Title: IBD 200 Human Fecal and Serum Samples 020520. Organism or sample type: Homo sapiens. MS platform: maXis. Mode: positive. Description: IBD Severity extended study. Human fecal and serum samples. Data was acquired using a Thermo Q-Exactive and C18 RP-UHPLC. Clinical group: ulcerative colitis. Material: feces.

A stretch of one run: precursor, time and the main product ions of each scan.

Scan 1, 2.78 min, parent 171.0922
Ion m/z | 160.074 | 146.058 | 117.056 | 158.057 | 82.065 | 145.051 | 159.064 | 130.063 | 118.063 | 147.061
RA | 100.0 | 76.6 | 42.4 | 34.3 | 20.9 | 20.8 | 18.3 | 18.3 | 18.1 | 11.6

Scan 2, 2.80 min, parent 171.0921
Ion m/z | 160.073 | 146.058 | 117.055 | 145.050 | 130.063 | 118.063 | 158.057 | 159.065 | 80.048 | 147.062
RA | 100.0 | 78.0 | 40.3 | 29.3 | 28.2 | 20.6 | 20.3 | 19.2 | 12.7 | 12.6

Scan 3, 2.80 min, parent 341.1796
Ion m/z | 341.183 | 160.073 | 198.089 | 172.073 | 226.121 | 253.131 | 173.079 | 295.142 | 186.089 | 184.072
RA | 100.0 | 31.7 | 23.1 | 21.6 | 19.8 | 13.3 | 11.8 | 11.0 | 10.1 | 9.6

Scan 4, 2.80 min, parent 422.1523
Ion m/z | 210.084 | 182.053 | 422.157 | 211.091 | 192.074 | 253.122
RA | 100.0 | 40.4 | 32.0 | 7.3 | 6.8 | 4.1

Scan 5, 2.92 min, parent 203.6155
Ion m/z | 84.080 | 91.053 | 70.065 | 110.095 | 116.068 | 117.067 | 92.056 | 142.085 | 82.064 | 71.068
RA | 100.0 | 96.5 | 41.7 | 27.7 | 18.8 | 14.2 | 13.5 | 6.5 | 5.9 | 5.1

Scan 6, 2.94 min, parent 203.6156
Ion m/z | 91.053 | 84.080 | 70.064 | 110.095 | 117.069 | 116.069 | 142.083 | 92.056 | 86.094 | 85.084
RA | 100.0 | 79.4 | 34.9 | 21.9 | 13.0 | 10.4 | 4.9 | 4.8 | 3.8 | 3.4

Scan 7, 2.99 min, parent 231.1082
Ion m/z | 143.070 | 158.094 | 168.079 | 144.076 | 130.063 | 156.078 | 154.062 | 84.958 | 157.084 | 117.054
RA | 100.0 | 87.7 | 39.2 | 31.2 | 28.3 | 23.0 | 19.1 | 17.6 | 17.6 | 12.4

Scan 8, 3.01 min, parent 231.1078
Ion m/z | 143.071 | 158.094 | 168.078 | 130.063 | 156.078 | 144.076 | 157.084 | 154.062 | 167.070 | 117.055
RA | 100.0 | 62.4 | 37.5 | 31.0 | 24.6 | 20.6 | 11.8 | 10.2 | 10.1 | 8.9

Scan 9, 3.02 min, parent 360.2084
Ion m/z | 358.183 | 357.179 | 153.107 | 152.106 | 86.095 | 201.069 | 82.064 | 150.090 | 214.081 | 215.133
RA | 100.0 | 17.7 | 13.2 | 11.7 | 9.4 | 8.4 | 8.3 | 7.7 | 7.3 | 7.0

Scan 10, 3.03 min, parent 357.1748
Ion m/z | 357.178 | 152.105 | 176.067 | 150.090 | 339.169 | 108.079 | 242.115 | 82.065 | 214.083 | 205.072
RA | 100.0 | 33.3 | 11.7 | 11.0 | 9.9 | 9.6 | 9.6 | 6.3 | 5.6 | 5.1

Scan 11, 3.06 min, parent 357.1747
Ion m/z | 357.179 | 152.104 | 176.068 | 339.169 | 150.089 | 205.070 | 188.068 | 108.079 | 214.080 | 97.063
RA | 100.0 | 31.4 | 11.3 | 10.2 | 9.6 | 9.2 | 7.5 | 7.4 | 6.9 | 6.0

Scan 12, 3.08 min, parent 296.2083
Ion m/z | 158.116 | 116.069 | 98.095 | 116.104 | 72.080 | 296.211 | 113.058 | 87.043 | 111.078 | 88.074
RA | 100.0 | 76.8 | 48.8 | 36.1 | 31.1 | 22.5 | 21.7 | 19.3 | 18.1 | 16.1

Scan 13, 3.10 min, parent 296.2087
Ion m/z | 158.116 | 98.095 | 116.069 | 72.080 | 116.105 | 88.074 | 113.058 | 296.211 | 87.043 | 121.098
RA | 100.0 | 53.8 | 51.3 | 23.0 | 21.7 | 20.9 | 17.1 | 17.1 | 16.9 | 15.9

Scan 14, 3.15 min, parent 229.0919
Ion m/z | 183.089 | 115.052 | 168.065 | 142.064 | 182.085 | 184.093 | 143.070 | 156.081 | 91.056 | 118.065
RA | 100.0 | 36.4 | 11.7 | 11.0 | 9.6 | 5.2 | 4.6 | 4.0 | 3.9 | 3.5

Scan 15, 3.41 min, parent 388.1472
Ion m/z | 176.079 | 148.048 | 148.085 | 388.149 | 177.084 | 133.073 | 149.052
RA | 100.0 | 66.5 | 19.1 | 13.5 | 12.2 | 6.6 | 4.8

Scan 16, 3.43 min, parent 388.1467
Ion m/z | 176.079 | 148.048 | 148.085 | 388.151 | 177.082 | 133.074 | 149.050
RA | 100.0 | 66.7 | 19.6 | 12.2 | 11.9 | 4.3 | 3.6

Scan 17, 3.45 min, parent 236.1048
Ion m/z | 171.094 | 226.084 | 209.092 | 227.093 | 198.089 | 218.097 | 108.080 | 196.102 | 158.058 | 84.959
RA | 100.0 | 62.5 | 39.0 | 31.0 | 25.7 | 24.1 | 23.6 | 22.5 | 21.5 | 20.8

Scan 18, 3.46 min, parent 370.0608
Ion m/z | 170.023 | 138.053 | 108.043 | 126.053 | 110.057 | 201.047 | 121.050 | 181.039 | 136.045 | 139.059
RA | 100.0 | 91.9 | 87.5 | 75.0 | 44.1 | 34.1 | 27.1 | 25.8 | 15.8 | 15.1

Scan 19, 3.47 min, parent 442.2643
Ion m/z | 126.126 | 206.115 | 205.132 | 149.057 | 207.120 | 276.202 | 72.082 | 120.078 | 86.095 | 302.105
RA | 100.0 | 62.1 | 13.1 | 8.7 | 8.4 | 8.0 | 6.9 | 6.8 | 6.2 | 6.1

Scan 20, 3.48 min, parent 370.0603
Ion m/z | 110.058 | 108.043 | 138.053 | 170.025 | 126.053 | 201.044 | 181.039 | 370.063 | 139.059 | 171.027
RA | 100.0 | 98.3 | 92.5 | 91.5 | 81.0 | 44.2 | 40.8 | 20.1 | 18.7 | 15.5

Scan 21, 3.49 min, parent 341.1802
Ion m/z | 341.183 | 136.110 | 176.068 | 134.094 | 269.127 | 323.172 | 95.071 | 81.068 | 94.063 | 79.054
RA | 100.0 | 28.4 | 11.5 | 10.3 | 9.6 | 9.4 | 8.6 | 8.5 | 6.2 | 6.0

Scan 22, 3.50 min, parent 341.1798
Ion m/z | 341.184 | 136.110 | 323.174 | 81.068 | 95.072 | 176.070 | 134.095 | 94.063 | 79.054 | 200.066
RA | 100.0 | 42.9 | 25.3 | 19.2 | 18.2 | 16.2 | 15.8 | 11.1 | 10.9 | 10.4

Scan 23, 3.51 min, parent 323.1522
Ion m/z | 164.069 | 136.074 | 124.074 | 137.077 | 165.070 | 106.064 | 182.080 | 122.057 | 96.077
RA | 100.0 | 74.5 | 31.2 | 8.0 | 7.4 | 6.5 | 6.3 | 4.8 | 3.3

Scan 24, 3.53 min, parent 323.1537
Ion m/z | 164.068 | 136.073 | 124.074 | 182.079 | 165.075 | 106.063 | 96.079 | 137.080 | 126.051 | 196.858
RA | 100.0 | 71.4 | 34.7 | 15.3 | 8.8 | 8.3 | 7.3 | 4.7 | 4.2 | 3.9

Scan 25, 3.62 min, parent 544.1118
Ion m/z | 368.086 | 152.068 | 184.041 | 369.088 | 122.058 | 92.048 | 185.048 | 544.119 | 153.072 | 370.083
RA | 100.0 | 47.8 | 26.2 | 22.2 | 13.0 | 11.8 | 6.7 | 5.6 | 5.3 | 3.9

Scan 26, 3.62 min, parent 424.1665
Ion m/z | 182.090 | 228.097 | 154.062 | 229.101 | 157.060 | 136.075 | 200.065 | 183.090 | 211.088 | 176.079
RA | 100.0 | 70.8 | 14.9 | 13.9 | 10.1 | 9.7 | 7.5 | 6.0 | 4.4 | 4.1

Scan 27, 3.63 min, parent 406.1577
Ion m/z | 210.085 | 182.054 | 406.161 | 183.059 | 84.079 | 300.905 | 133.073 | 120.079 | 233.029 | 196.113
RA | 100.0 | 65.0 | 32.9 | 6.9 | 6.4 | 5.6 | 5.2 | 5.1 | 5.1 | 5.0

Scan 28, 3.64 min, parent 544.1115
Ion m/z | 368.087 | 152.068 | 184.041 | 369.088 | 122.058 | 370.085 | 185.049 | 335.106 | 92.047 | 153.072
RA | 100.0 | 40.7 | 25.0 | 21.9 | 14.8 | 7.0 | 6.6 | 6.6 | 5.3 | 4.4

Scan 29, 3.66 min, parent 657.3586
Ion m/z | 657.366 | 229.150 | 187.105
RA | 100.0 | 3.6 | 3.2

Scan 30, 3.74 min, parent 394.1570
Ion m/z | 180.075 | 198.084 | 152.043 | 181.079 | 152.078 | 373.974 | 196.106 | 236.102 | 201.125 | 334.684
RA | 100.0 | 38.6 | 30.7 | 6.6 | 6.5 | 5.2 | 4.8 | 4.3 | 4.2 | 4.2

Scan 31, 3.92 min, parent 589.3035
Ion m/z | 589.310 | 586.298 | 574.230 | 326.156
RA | 100.0 | 13.9 | 6.3 | 4.5

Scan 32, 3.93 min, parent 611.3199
Ion m/z | 611.324 | 608.323 | 437.234 | 609.319
RA | 100.0 | 14.6 | 5.9 | 5.4

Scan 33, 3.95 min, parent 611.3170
Ion m/z | 611.325 | 608.312 | 608.819 | 609.321 | 609.266 | 286.139 | 454.851 | 307.119 | 349.185 | 133.083
RA | 100.0 | 12.8 | 12.7 | 11.5 | 6.4 | 5.7 | 4.8 | 4.1 | 4.0 | 3.8

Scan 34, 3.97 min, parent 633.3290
Ion m/z | 633.337 | 630.330 | 631.332 | 133.086 | 630.829 | 507.334 | 375.179 | 516.785
RA | 100.0 | 20.7 | 7.3 | 6.7 | 6.1 | 4.4 | 4.0 | 3.9

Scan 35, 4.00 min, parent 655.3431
Ion m/z | 655.351 | 652.340 | 177.109 | 653.338 | 477.792 | 303.161 | 245.131 | 133.087 | 215.138
RA | 100.0 | 36.0 | 6.5 | 6.0 | 5.7 | 5.3 | 5.3 | 5.1 | 4.6

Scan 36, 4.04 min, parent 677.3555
Ion m/z | 677.361 | 674.353 | 674.851 | 133.080 | 379.073 | 481.255 | 89.058
RA | 100.0 | 14.4 | 9.6 | 9.0 | 6.3 | 6.2 | 5.1

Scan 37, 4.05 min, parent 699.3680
Ion m/z | 699.373 | 644.010 | 696.367 | 696.910 | 369.213 | 579.376 | 603.396
RA | 100.0 | 14.1 | 11.5 | 8.3 | 5.2 | 4.9 | 4.8

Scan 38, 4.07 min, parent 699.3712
Ion m/z | 699.376 | 644.009 | 696.874 | 696.369 | 89.058 | 580.361 | 177.108 | 437.232 | 630.551 | 349.185
RA | 100.0 | 18.1 | 13.0 | 7.0 | 5.8 | 5.8 | 5.0 | 4.7 | 4.7 | 4.2

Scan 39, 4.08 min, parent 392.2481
Ion m/z | 226.083 | 197.081 | 211.060 | 120.078 | 183.065 | 198.095 | 168.137 | 209.082 | 227.086 | 208.071
RA | 100.0 | 68.8 | 50.8 | 34.2 | 22.3 | 20.7 | 13.2 | 11.2 | 11.0 | 10.0

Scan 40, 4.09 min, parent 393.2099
Ion m/z | 393.214 | 211.061 | 197.080 | 226.083 | 198.088 | 120.080 | 183.067 | 86.094 | 150.126 | 169.048
RA | 100.0 | 89.0 | 75.0 | 69.6 | 40.1 | 35.9 | 25.2 | 18.1 | 14.1 | 13.5

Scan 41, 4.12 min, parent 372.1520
Ion m/z | 176.080 | 148.049 | 148.086 | 149.052 | 177.083 | 133.075 | 287.943 | 58.960
RA | 100.0 | 56.3 | 19.2 | 8.3 | 7.9 | 5.5 | 3.1 | 3.0

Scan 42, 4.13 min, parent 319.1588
Ion m/z | 148.073 | 166.084 | 134.058 | 194.080 | 106.063 | 176.067 | 135.064 | 149.079 | 167.087 | 107.071
RA | 100.0 | 45.3 | 34.1 | 24.7 | 14.7 | 11.8 | 11.7 | 9.0 | 7.2 | 7.0

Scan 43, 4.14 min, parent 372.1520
Ion m/z | 176.080 | 148.048 | 148.084 | 372.154 | 135.040 | 149.051 | 133.074 | 177.082 | 353.079 | 58.961
RA | 100.0 | 85.7 | 29.0 | 14.5 | 7.3 | 6.8 | 6.5 | 5.6 | 4.2 | 4.0

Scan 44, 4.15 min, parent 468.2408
Ion m/z | 344.171 | 285.158 | 343.164 | 345.174 | 156.076 | 272.163
RA | 100.0 | 31.5 | 29.3 | 27.1 | 8.5 | 3.8

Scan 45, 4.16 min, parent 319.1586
Ion m/z | 148.073 | 166.083 | 194.079 | 134.057 | 106.063 | 176.070 | 121.087 | 107.072 | 120.081 | 124.073
RA | 100.0 | 45.3 | 32.2 | 19.5 | 19.1 | 10.2 | 9.0 | 8.6 | 8.4 | 8.1

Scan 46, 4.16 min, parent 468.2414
Ion m/z | 344.172 | 343.162 | 285.156 | 345.175 | 110.068 | 271.142 | 283.143 | 468.247 | 180.096 | 299.177
RA | 100.0 | 18.7 | 18.5 | 14.9 | 10.3 | 8.9 | 6.1 | 4.2 | 3.9 | 3.4

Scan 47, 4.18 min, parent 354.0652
Ion m/z | 170.024 | 108.043 | 126.053 | 138.053 | 110.058 | 185.050 | 136.045 | 306.068 | 127.057 | 109.046
RA | 100.0 | 99.0 | 98.1 | 72.6 | 68.3 | 44.4 | 13.5 | 12.4 | 11.4 | 10.1

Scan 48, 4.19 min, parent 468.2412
Ion m/z | 344.171 | 343.164 | 285.158 | 345.176 | 468.247 | 156.076 | 286.156 | 110.069 | 283.138 | 212.127
RA | 100.0 | 20.8 | 20.3 | 16.0 | 7.2 | 6.2 | 5.4 | 4.1 | 3.8 | 3.6

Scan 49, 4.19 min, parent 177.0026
Ion m/z | 166.017 | 165.010 | 137.015 | 167.019 | 120.043 | 138.052 | 93.055 | 134.046 | 121.051 | 168.013
RA | 100.0 | 51.1 | 21.7 | 19.4 | 19.1 | 18.0 | 14.9 | 13.7 | 13.4 | 11.2

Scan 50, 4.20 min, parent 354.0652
Ion m/z | 170.025 | 126.053 | 108.042 | 138.053 | 110.058 | 185.050 | 121.050 | 354.070 | 136.046 | 80.048
RA | 100.0 | 98.1 | 97.5 | 82.6 | 75.9 | 50.6 | 11.1 | 10.7 | 10.2 | 10.0

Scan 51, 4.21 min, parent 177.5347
Ion m/z | 166.017 | 165.009 | 137.014 | 121.049 | 93.055 | 120.043 | 138.054 | 92.048 | 134.046 | 167.018
RA | 100.0 | 49.4 | 42.9 | 19.7 | 19.3 | 16.8 | 16.1 | 13.6 | 9.1 | 7.7

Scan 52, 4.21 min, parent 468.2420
Ion m/z | 344.170 | 345.177 | 285.157 | 343.160 | 286.162 | 166.082 | 270.132 | 110.070 | 271.138 | 272.145
RA | 100.0 | 48.0 | 25.9 | 18.4 | 6.8 | 5.1 | 4.9 | 4.5 | 4.5 | 4.5

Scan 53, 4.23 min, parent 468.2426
Ion m/z | 344.171 | 345.179 | 285.159 | 346.180 | 166.085 | 271.145 | 86.095 | 180.105 | 343.160 | 126.088
RA | 100.0 | 89.9 | 33.6 | 13.0 | 11.9 | 10.3 | 10.0 | 8.5 | 8.3 | 8.3

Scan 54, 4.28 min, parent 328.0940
Ion m/z | 213.051 | 157.064 | 185.060 | 129.066 | 214.052 | 130.074 | 158.064 | 244.916 | 241.029 | 143.043
RA | 100.0 | 31.4 | 22.1 | 18.9 | 9.4 | 7.1 | 6.1 | 5.2 | 5.0 | 4.9

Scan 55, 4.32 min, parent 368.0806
Ion m/z | 92.048 | 122.058 | 184.039 | 152.067 | 185.050 | 138.052 | 154.030 | 123.061 | 320.086 | 137.046
RA | 100.0 | 44.8 | 42.7 | 31.2 | 14.2 | 13.1 | 9.1 | 6.0 | 5.7 | 5.5

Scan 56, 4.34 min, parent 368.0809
Ion m/z | 92.048 | 184.040 | 152.068 | 122.058 | 138.052 | 185.048 | 93.052 | 65.038 | 320.082 | 154.030
RA | 100.0 | 48.6 | 36.0 | 29.4 | 16.5 | 12.7 | 8.1 | 5.6 | 5.2 | 5.2

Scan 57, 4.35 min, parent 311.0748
Ion m/z | 156.074 | 108.042 | 92.048 | 156.010 | 154.058 | 141.051 | 173.056 | 245.100 | 230.076 | 155.067
RA | 100.0 | 58.4 | 48.3 | 26.9 | 14.0 | 13.1 | 11.8 | 8.5 | 6.4 | 6.3

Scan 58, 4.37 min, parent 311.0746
Ion m/z | 156.075 | 92.048 | 108.042 | 156.009 | 154.058 | 173.056 | 155.066 | 218.020 | 141.051 | 230.078
RA | 100.0 | 55.3 | 40.7 | 18.6 | 16.4 | 15.5 | 9.7 | 8.6 | 7.5 | 6.6

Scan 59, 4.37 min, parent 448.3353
Ion m/z | 430.331 | 431.334 | 128.068 | 428.312 | 432.337 | 273.220 | 255.210 | 100.075 | 429.313 | 140.105
RA | 100.0 | 32.4 | 12.7 | 7.0 | 5.1 | 5.0 | 4.5 | 4.3 | 4.3 | 4.2

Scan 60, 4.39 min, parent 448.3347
Ion m/z | 430.330 | 431.334 | 428.315 | 128.069 | 273.219 | 432.339 | 100.074
RA | 100.0 | 39.0 | 11.6 | 7.3 | 6.1 | 6.0 | 4.0
